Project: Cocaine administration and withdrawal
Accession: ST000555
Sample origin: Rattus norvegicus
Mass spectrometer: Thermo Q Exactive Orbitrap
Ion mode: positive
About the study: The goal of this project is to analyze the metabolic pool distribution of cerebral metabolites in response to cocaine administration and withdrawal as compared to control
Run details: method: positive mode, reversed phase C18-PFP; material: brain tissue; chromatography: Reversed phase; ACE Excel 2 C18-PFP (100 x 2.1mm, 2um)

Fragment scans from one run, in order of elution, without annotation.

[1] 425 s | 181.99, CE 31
105.08 2
121.20 1
123.19 1
133.12 49
134.13 100
135.11 39
136.14 6
139.13 1
140.02 2
148.97 1
150.10 1
153.07 3
154.08 9
161.02 1
162.07 3
163.26 14
163.98 41
165.11 3

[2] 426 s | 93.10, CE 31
57.06 9
75.06 100
77.15 2

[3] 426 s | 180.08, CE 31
105.15 4
108.09 2
119.14 2
121.20 2
123.26 2
132.09 5
133.13 52
134.15 50
135.19 13
137.12 2
138.11 3
144.98 5
147.05 3
147.98 2
150.18 4
150.97 44
152.16 27
161.04 15
161.98 59
163.13 100
165.10 2
179.89 2

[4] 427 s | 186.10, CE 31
77.03 8
95.12 10
104.11 9
110.13 48
111.21 5
120.00 13
123.11 17
125.10 4
126.22 5
139.14 13
140.11 10
142.97 23
146.06 5
149.11 6
151.21 12
153.14 4
157.12 17
158.14 4
167.12 70
168.23 31
169.05 67
170.09 100

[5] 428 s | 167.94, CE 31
95.25 3
98.18 3
105.11 8
107.16 15
108.21 5
109.17 8
111.22 3
120.17 5
121.11 54
122.20 20
123.08 19
124.06 5
125.14 11
126.02 6
131.11 4
136.10 5
139.07 35
140.11 26
141.16 4
149.02 63
150.02 100
151.07 30

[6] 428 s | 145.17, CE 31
85.12 76
86.19 5
98.37 3
99.10 21
100.10 1
101.99 4
103.22 3
127.05 100
128.12 1

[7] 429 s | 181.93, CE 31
133.16 48
134.14 100
135.12 38
136.15 6
138.14 1
139.13 1
140.08 2
149.18 1
153.06 3
154.09 10
160.98 2
161.96 3
163.23 16
163.97 35
165.09 2

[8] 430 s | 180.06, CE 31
105.11 5
119.24 2
120.21 2
121.18 2
123.00 3
132.07 4
133.09 50
134.12 49
135.11 11
137.12 2
138.15 2
144.09 2
145.07 4
146.99 2
148.09 2
150.97 36
152.16 22
153.18 2
161.21 16
162.05 52
163.06 100
165.18 4

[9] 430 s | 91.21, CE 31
59.08 1
73.08 100
74.22 1

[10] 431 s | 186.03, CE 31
77.12 6
95.12 11
97.19 4
104.11 10
110.12 51
111.16 6
120.13 14
123.20 10
125.02 4
139.09 16
140.13 6
143.11 17
146.03 5
149.16 7
151.15 11
153.05 4
157.11 17
158.16 5
167.09 69
168.22 39
169.08 48
170.09 100

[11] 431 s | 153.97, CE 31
71.15 2
81.14 2
83.23 1
93.11 6
95.21 13
96.18 1
97.13 3
107.11 10
108.12 3
109.13 17
110.18 2
111.07 3
121.09 6
125.09 10
126.09 3
135.26 71
136.01 100
137.09 3

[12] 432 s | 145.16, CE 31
85.15 80
86.12 5
98.32 3
99.08 20
101.96 4
103.12 4
127.03 100

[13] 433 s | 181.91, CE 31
105.12 1
114.17 1
121.12 2
123.14 2
125.09 1
133.15 52
134.13 100
135.13 41
136.12 7
139.12 1
140.11 2
149.11 1
153.08 5
154.18 12
160.93 1
162.00 4
163.24 14
163.98 39
165.09 3

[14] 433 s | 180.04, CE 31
105.14 5
109.14 2
119.15 2
120.20 2
123.18 4
132.19 8
133.12 49
134.15 48
135.10 9
137.23 2
138.20 3
144.21 1
145.15 3
147.06 3
149.04 3
150.96 41
152.13 26
153.19 2
161.17 18
162.08 63
163.14 100
165.12 4

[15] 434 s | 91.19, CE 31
62.23 1
73.13 100

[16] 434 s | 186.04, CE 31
77.04 7
95.11 6
104.09 9
110.12 42
111.18 5
120.10 10
123.13 10
139.11 14
140.13 7
141.15 4
143.07 14
146.07 4
149.19 5
150.26 4
151.15 9
153.20 5
157.04 14
158.13 6
167.10 57
168.23 28
169.01 46
170.00 100

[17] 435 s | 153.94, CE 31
71.04 2
81.21 2
93.14 5
95.10 10
96.15 1
97.14 2
107.11 10
108.12 3
109.12 15
110.16 2
111.11 3
121.07 5
125.11 7
126.19 3
135.08 43
135.95 100
137.13 3

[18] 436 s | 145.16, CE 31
85.12 85
86.21 5
98.13 2
99.19 19
102.02 4
103.19 5
127.03 100
128.13 2

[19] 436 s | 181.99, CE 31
105.15 2
121.16 1
123.22 1
133.15 45
134.15 100
135.14 41
136.20 5
139.14 1
140.20 1
149.07 1
153.10 3
154.08 9
160.92 2
162.11 4
163.28 15
163.97 41
165.10 2

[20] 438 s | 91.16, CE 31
73.03 100
74.04 1
75.10 3

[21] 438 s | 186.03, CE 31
77.10 8
95.00 9
104.11 10
110.07 44
111.19 6
119.99 12
123.12 11
125.07 4
126.15 4
139.08 14
140.08 8
142.90 18
146.06 3
149.12 7
151.11 9
153.14 4
157.11 11
158.12 4
167.09 61
168.28 39
169.11 46
170.10 100

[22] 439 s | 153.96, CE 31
71.20 1
81.17 1
83.21 1
93.18 5
95.10 10
97.11 2
107.17 9
108.12 2
109.12 15
110.06 2
111.17 3
121.08 5
125.10 7
126.21 3
135.08 42
135.96 100
137.13 3

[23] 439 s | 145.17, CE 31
85.12 100
86.20 6
98.19 2
99.10 19
102.00 4
103.09 5
127.03 94
128.05 1

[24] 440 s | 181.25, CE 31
121.15 2
123.13 2
133.07 55
134.15 100
135.10 37
136.10 4
137.19 1
138.10 1
139.32 1
140.16 1
149.02 3
152.05 7
153.06 3
154.06 6
160.90 3
162.03 6
163.04 18
164.10 8
165.11 1

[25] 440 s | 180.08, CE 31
105.11 4
109.13 2
119.21 2
120.10 2
123.19 2
132.26 8
133.14 61
134.16 69
135.16 17
137.10 4
138.18 4
144.22 2
145.01 4
147.05 3
150.32 5
151.00 29
152.10 30
153.08 2
161.07 15
162.08 54
163.09 100
165.16 4

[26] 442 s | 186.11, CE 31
77.02 6
95.12 7
104.10 9
110.07 50
111.09 4
120.06 13
123.25 12
124.97 5
126.11 5
139.12 14
140.13 9
141.12 4
142.91 19
149.13 6
150.65 4
151.26 10
157.04 17
158.16 5
167.12 59
168.28 37
169.09 56
170.09 100

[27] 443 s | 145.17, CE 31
85.13 100
86.09 7
98.28 3
99.10 17
102.01 3
103.19 6
126.17 3
127.06 96
128.11 1

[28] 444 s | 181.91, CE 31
121.17 2
123.13 1
133.15 46
134.15 100
135.12 39
136.13 7
138.18 2
139.21 1
140.15 1
149.02 2
153.09 2
154.10 9
160.96 3
162.03 4
163.18 14
163.98 29
165.08 2

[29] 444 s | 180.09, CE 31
105.18 3
111.91 2
119.19 2
121.11 2
123.16 3
132.29 8
133.12 58
134.15 68
135.12 16
136.10 1
137.15 4
138.23 3
145.06 3
146.99 2
148.01 2
151.03 22
152.03 23
153.17 2
161.10 12
162.01 45
163.07 100
165.14 3

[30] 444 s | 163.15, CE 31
89.09 28
91.09 2
101.05 10
103.16 2
105.18 5
107.07 100
116.19 2
117.08 19
118.01 6
119.09 6
121.21 2
127.05 4
131.08 4
131.96 17
134.04 10
135.11 7
135.95 3
144.13 7
145.12 25
145.97 29
147.12 4
149.05 1

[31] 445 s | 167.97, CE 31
81.16 3
94.99 3
97.09 4
105.12 7
107.14 15
109.16 4
111.09 4
121.07 60
122.07 22
123.10 21
124.04 5
125.05 16
126.24 10
131.17 9
135.08 5
136.13 8
139.13 36
140.10 33
141.08 3
149.07 62
149.99 100
151.13 39

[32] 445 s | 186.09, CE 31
77.17 7
95.12 9
104.13 9
110.08 61
111.14 8
120.08 13
123.11 16
138.07 4
139.11 17
140.14 9
141.09 4
142.92 19
145.99 3
149.13 5
151.06 9
153.04 6
157.10 20
158.16 7
167.07 63
168.27 45
169.07 61
169.99 100

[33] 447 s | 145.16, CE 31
85.10 100
86.19 7
98.18 2
99.15 15
102.09 2
103.13 6
126.16 3
127.07 88
128.09 1

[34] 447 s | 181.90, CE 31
105.21 1
121.16 1
123.07 2
133.16 49
134.14 100
135.10 41
136.08 7
139.17 1
140.16 1
149.09 3
150.05 2
153.22 3
154.16 8
161.08 2
162.04 3
163.08 10
163.99 22
165.09 3

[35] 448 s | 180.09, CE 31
104.98 5
121.17 2
123.16 2
132.07 7
133.12 62
134.14 73
135.12 17
137.16 4
138.12 4
144.16 2
145.15 3
146.94 2
148.01 2
149.02 2
150.99 26
152.13 24
153.13 2
161.06 13
162.02 43
163.06 100
165.16 2
180.13 2

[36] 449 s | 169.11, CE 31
99.06 1
107.22 6
109.18 8
122.14 3
123.19 16
124.16 2
125.23 2
126.14 2
127.13 2
132.20 1
133.21 2
137.02 2
140.11 8
141.12 45
142.12 1
150.23 13
151.07 100
152.15 6

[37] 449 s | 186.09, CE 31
77.20 7
95.16 9
104.09 11
110.13 65
111.17 7
120.09 14
123.20 21
125.08 4
126.19 4
139.07 20
140.12 10
141.10 5
142.99 21
149.09 7
150.23 5
151.12 14
157.15 18
158.22 6
167.10 78
168.31 56
169.08 74
170.09 100

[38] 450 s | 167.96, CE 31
95.09 3
97.13 3
105.14 6
107.09 10
108.20 4
109.08 5
111.18 3
120.39 3
121.11 55
122.06 22
123.06 15
124.09 6
125.22 11
126.09 3
131.15 3
135.03 7
136.10 4
139.02 31
140.14 25
149.03 45
149.98 100
151.14 24
